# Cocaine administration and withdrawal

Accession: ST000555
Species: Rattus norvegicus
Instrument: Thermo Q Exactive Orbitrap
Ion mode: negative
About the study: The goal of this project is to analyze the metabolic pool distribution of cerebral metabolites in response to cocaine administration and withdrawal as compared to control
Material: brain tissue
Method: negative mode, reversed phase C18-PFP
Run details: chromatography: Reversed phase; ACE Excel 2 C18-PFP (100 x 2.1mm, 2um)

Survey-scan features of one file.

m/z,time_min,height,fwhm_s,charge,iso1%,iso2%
447.5,5.48,4.1e4,1,-,-,-
667.4,5.48,4.1e4,2,-,-,-
415.1,5.48,3.8e4,3,-,-,-
331.3,5.49,3.7e6,2,1,22,3
248.2,5.49,2.0e5,2,1,27,-
271.3,5.49,1.3e5,3,-,-,-
314.9,5.49,8.8e4,3,-,-,-
862.3,5.49,8.1e4,5,-,-,-
831.6,5.49,5.8e4,5,-,-,-
205.2,5.51,9.5e5,2,1,15,2
450.3,5.51,3.2e5,2,1,26,5
319.3,5.51,1.2e5,2,-,-,-
833.6,5.51,1.0e5,6,-,-,-
901.5,5.51,5.7e4,7,1,80,-
863.3,5.51,4.8e4,7,-,-,-
269.3,5.51,5.3e6,3,1,19,-
307.3,5.52,1.0e6,2,1,23,3
476.4,5.52,8.1e4,2,-,-,-
904.0,5.52,4.8e4,4,-,-,-
832.6,5.52,6.1e4,11,-,-,-
760.5,5.53,5.9e4,7,1,47,-
888.3,5.53,4.9e4,4,-,-,-
645.6,5.54,8.8e4,7,-,-,-
357.3,5.54,8.3e4,2,1,29,-
877.2,5.54,7.8e4,11,-,-,-
295.3,5.55,9.1e5,3,1,22,5
500.2,5.55,2.0e5,2,1,26,7
875.3,5.56,9.9e4,13,-,-,-
476.3,5.57,6.4e5,2,1,21,5
559.5,5.57,9.6e4,3,-,-,-
415.2,5.57,5.3e4,2,1,42,-
958.6,5.57,3.9e4,2,-,-,-
953.0,5.57,3.9e4,2,-,-,-
318.5,5.58,2.6e7,2,1,18,2
317.6,5.58,5.1e6,2,-,-,-
637.5,5.58,1.2e6,2,1,29,-
316.7,5.58,9.1e5,2,-,-,-
364.2,5.58,3.6e5,2,1,24,-
315.7,5.58,1.5e5,2,-,-,-
363.2,5.58,1.3e5,2,-,-,-
